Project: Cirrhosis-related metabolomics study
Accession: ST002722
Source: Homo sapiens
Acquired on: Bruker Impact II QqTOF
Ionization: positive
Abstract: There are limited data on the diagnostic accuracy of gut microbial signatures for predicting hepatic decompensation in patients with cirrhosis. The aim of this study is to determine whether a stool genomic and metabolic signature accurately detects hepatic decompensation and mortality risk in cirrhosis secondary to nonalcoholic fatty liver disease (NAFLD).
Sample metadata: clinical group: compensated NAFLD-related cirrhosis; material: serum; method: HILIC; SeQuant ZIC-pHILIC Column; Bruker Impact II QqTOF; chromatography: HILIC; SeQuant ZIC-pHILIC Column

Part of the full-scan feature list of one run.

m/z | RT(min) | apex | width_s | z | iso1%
163.023 | 21.38 | 5.4e2 | 4 | - | -
73.069 | 21.38 | 4.4e2 | 3 | - | -
147.118 | 21.45 | 5.1e2 | 5 | - | -
73.068 | 21.46 | 5.7e2 | 7 | - | -
305.973 | 21.48 | 8.6e2 | 11 | - | -
329.217 | 21.48 | 7.0e2 | 4 | - | -
173.991 | 21.49 | 5.9e2 | 6 | - | -
125.076 | 21.50 | 4.9e2 | 8 | - | -
140.073 | 21.54 | 7.9e2 | 9 | - | -
246.214 | 21.54 | 4.8e2 | 2 | - | -
128.076 | 21.55 | 5.6e2 | 5 | - | -
329.218 | 21.55 | 5.3e2 | 14 | - | -
116.991 | 21.55 | 7.0e2 | 11 | - | -
235.056 | 21.58 | 4.1e2 | 4 | - | -
173.991 | 21.65 | 4.7e2 | 6 | - | -
177.012 | 21.65 | 4.3e2 | 7 | - | -
217.044 | 21.70 | 7.7e2 | 15 | - | -
305.973 | 21.70 | 7.7e2 | 11 | - | -
175.033 | 21.70 | 9.1e2 | 6 | - | -
125.076 | 21.72 | 4.0e2 | 3 | - | -
311.207 | 21.74 | 1.3e3 | 22 | - | -
159.002 | 21.74 | 7.7e2 | 79 | - | -
277.019 | 21.77 | 5.0e2 | 3 | - | -
140.074 | 21.77 | 4.8e2 | 7 | - | -
173.991 | 21.78 | 6.2e2 | 7 | - | -
177.014 | 21.78 | 5.0e2 | 2 | - | -
125.076 | 21.79 | 4.3e2 | 3 | - | -
219.060 | 21.82 | 4.5e2 | 3 | - | -
246.210 | 21.83 | 6.3e2 | 4 | - | -
305.976 | 21.87 | 6.3e2 | 2 | - | -
116.991 | 21.87 | 4.9e2 | 12 | - | -
159.002 | 21.87 | 6.7e2 | 11 | - | -
329.217 | 21.89 | 7.4e2 | 8 | - | -
175.033 | 21.89 | 8.4e2 | 8 | - | -
177.013 | 21.91 | 5.0e2 | 5 | - | -
315.239 | 21.95 | 7.9e2 | 27 | - | -
132.107 | 21.95 | 5.3e2 | 11 | - | -
173.990 | 21.95 | 4.4e2 | 8 | - | -
73.068 | 21.95 | 4.4e2 | 1 | - | -
177.013 | 21.99 | 5.9e2 | 9 | - | -
140.073 | 22.02 | 5.8e2 | 12 | - | -
246.212 | 22.05 | 4.7e2 | 4 | - | -
98.980 | 22.09 | 1.9e3 | 110 | - | -
235.055 | 22.10 | 4.3e2 | 2 | - | -
159.002 | 22.11 | 7.3e2 | 6 | - | -
116.991 | 22.15 | 5.7e2 | 3 | - | -
116.991 | 22.19 | 5.1e2 | 2 | - | -
177.013 | 22.21 | 4.8e2 | 6 | - | -
125.076 | 22.21 | 5.5e2 | 4 | - | -
175.033 | 22.23 | 7.2e2 | 22 | - | -
329.219 | 22.26 | 4.9e2 | 15 | - | -
140.073 | 22.27 | 4.4e2 | 3 | - | -
217.044 | 22.28 | 7.8e2 | 25 | - | -
125.075 | 22.32 | 5.0e2 | 5 | - | -
82.030 | 22.38 | 8.3e2 | 26 | - | -
159.002 | 22.40 | 1.0e3 | 29 | - | -
73.068 | 22.41 | 1.0e3 | 4 | - | -
140.073 | 22.44 | 5.6e2 | 11 | - | -
173.990 | 22.46 | 7.0e2 | 7 | - | -
305.973 | 22.53 | 7.9e2 | 40 | - | -
140.073 | 22.58 | 6.6e2 | 6 | - | -
128.076 | 22.62 | 4.4e2 | 5 | - | -
219.059 | 22.64 | 5.1e2 | 4 | - | -
143.058 | 22.64 | 4.5e2 | 2 | - | -
125.075 | 22.65 | 8.2e2 | 3 | - | -
305.973 | 22.66 | 6.7e2 | 6 | - | -
173.991 | 22.66 | 4.3e2 | 5 | - | -
315.238 | 22.70 | 1.1e3 | 41 | - | -
217.044 | 22.73 | 6.1e2 | 15 | - | -
329.217 | 22.74 | 5.9e2 | 16 | - | -
116.991 | 22.76 | 4.6e2 | 10 | - | -
73.068 | 22.78 | 5.2e2 | 4 | - | -
163.024 | 22.78 | 8.8e2 | 20 | - | -
140.074 | 22.78 | 5.9e2 | 11 | - | -
175.033 | 22.80 | 8.0e2 | 18 | - | -
81.035 | 22.81 | 1.0e3 | 8 | - | -
173.991 | 22.81 | 5.3e2 | 5 | - | -
329.217 | 22.82 | 6.2e2 | 12 | - | -
246.212 | 22.87 | 4.6e2 | 4 | - | -
305.973 | 22.89 | 6.5e2 | 29 | - | -
128.074 | 22.89 | 6.1e2 | 3 | - | -
173.991 | 22.90 | 4.1e2 | 2 | - | -
125.076 | 22.93 | 5.8e2 | 6 | - | -
140.073 | 22.93 | 4.9e2 | 3 | - | -
143.059 | 22.93 | 4.9e2 | 5 | - | -
128.075 | 22.97 | 6.5e2 | 2 | - | -
217.044 | 23.02 | 6.5e2 | 21 | - | -
116.990 | 23.02 | 5.5e2 | 9 | - | -
173.990 | 23.02 | 5.0e2 | 3 | - | -
73.068 | 23.09 | 4.4e2 | 6 | - | -
143.059 | 23.09 | 4.3e2 | 5 | - | -
177.012 | 23.11 | 5.7e2 | 4 | - | -
125.076 | 23.12 | 6.4e2 | 17 | - | -
173.991 | 23.13 | 5.2e2 | 3 | - | -
128.075 | 23.14 | 3.8e2 | 2 | - | -
175.034 | 23.14 | 9.4e2 | 27 | - | -
82.030 | 23.22 | 5.9e2 | 10 | - | -
177.014 | 23.22 | 4.4e2 | 6 | - | -
173.991 | 23.23 | 6.0e2 | 3 | - | -
219.060 | 23.24 | 4.5e2 | 5 | - | -
